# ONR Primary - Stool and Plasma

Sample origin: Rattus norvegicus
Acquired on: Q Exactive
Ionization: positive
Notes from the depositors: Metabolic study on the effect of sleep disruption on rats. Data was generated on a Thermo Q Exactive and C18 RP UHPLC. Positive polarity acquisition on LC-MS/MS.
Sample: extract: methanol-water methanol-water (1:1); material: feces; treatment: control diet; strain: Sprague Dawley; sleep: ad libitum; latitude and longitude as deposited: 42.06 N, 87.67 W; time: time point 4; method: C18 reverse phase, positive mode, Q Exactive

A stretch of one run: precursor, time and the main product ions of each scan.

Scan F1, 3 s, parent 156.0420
above 70% of base peak | 156.042
30-70% | 113.964 131.974
10-30% | 72.938 74.097 90.948 130.063
below 10% | 59.012 108.959 115.964

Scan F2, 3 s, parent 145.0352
above 70% of base peak | 122.019
10-30% | 84.960 97.008
below 10% | 102.971 121.966 145.035

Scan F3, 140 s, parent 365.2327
above 70% of base peak | 365.232
10-30% | 311.200
below 10% | 70.066 72.082 86.097 95.086 105.070 107.086 120.081 131.086 145.102 149.096 157.100 195.117

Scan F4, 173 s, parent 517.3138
above 70% of base peak | 517.320
10-30% | 70.066
below 10% | 72.082 86.097 445.159

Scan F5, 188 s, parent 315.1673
above 70% of base peak | 315.165
10-30% | 84.081 131.086 297.187
below 10% | 86.097 95.086 105.070 206.148 218.746 246.001 269.189 279.177 297.222 312.885

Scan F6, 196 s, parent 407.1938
above 70% of base peak | 407.194
10-30% | 389.243
below 10% | 72.081 86.097 107.086 128.070 149.096 215.142 239.296 243.138

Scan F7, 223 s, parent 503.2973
above 70% of base peak | 503.295
below 10% | 82.929 269.804 332.189 485.282

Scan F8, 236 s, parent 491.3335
above 70% of base peak | 491.336
10-30% | 120.012
below 10% | 51.048 81.071 107.086 384.209 394.738

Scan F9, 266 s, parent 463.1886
above 70% of base peak | 463.186
10-30% | 75.027
below 10% | 81.070 93.070 95.085 107.086 109.102 119.086 133.102 147.117 303.363 320.909 427.284 445.291

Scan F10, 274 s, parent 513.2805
above 70% of base peak | 513.274
10-30% | 469.293
below 10% | 60.086 219.765

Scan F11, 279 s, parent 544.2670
above 70% of base peak | 544.265
10-30% | 140.068
below 10% | 142.027 445.981

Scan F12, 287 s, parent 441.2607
above 70% of base peak | 441.257
10-30% | 95.086
below 10% | 69.071 93.070 107.086 111.886 121.101 123.117 149.096 151.076 157.102 201.127 209.132 423.288

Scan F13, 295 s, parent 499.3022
above 70% of base peak | 499.298
10-30% | 453.259 481.293
below 10% | 54.010 66.989 90.055 91.901 93.070 110.986 231.267 401.994

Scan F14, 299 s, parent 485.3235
above 70% of base peak | 485.323
below 10% | 86.097 109.102 205.843 271.788 326.717 445.838 450.259

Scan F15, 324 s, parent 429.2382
above 70% of base peak | 429.235
10-30% | 121.102 145.101 147.117 159.117 161.132 287.202 411.223 411.283 411.330
below 10% | 95.086 97.102 109.102 123.117

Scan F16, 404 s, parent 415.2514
above 70% of base peak | 119.086 415.254
30-70% | 83.086 95.086 97.101 150.058 162.050 349.177 397.244 398.238 412.363

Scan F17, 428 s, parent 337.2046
above 70% of base peak | 337.203
below 10% | 56.966 57.010 141.831

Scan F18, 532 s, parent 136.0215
above 70% of base peak | 136.022
10-30% | 109.076
below 10% | 80.051 94.900 95.061 107.060 108.055 112.866 115.113
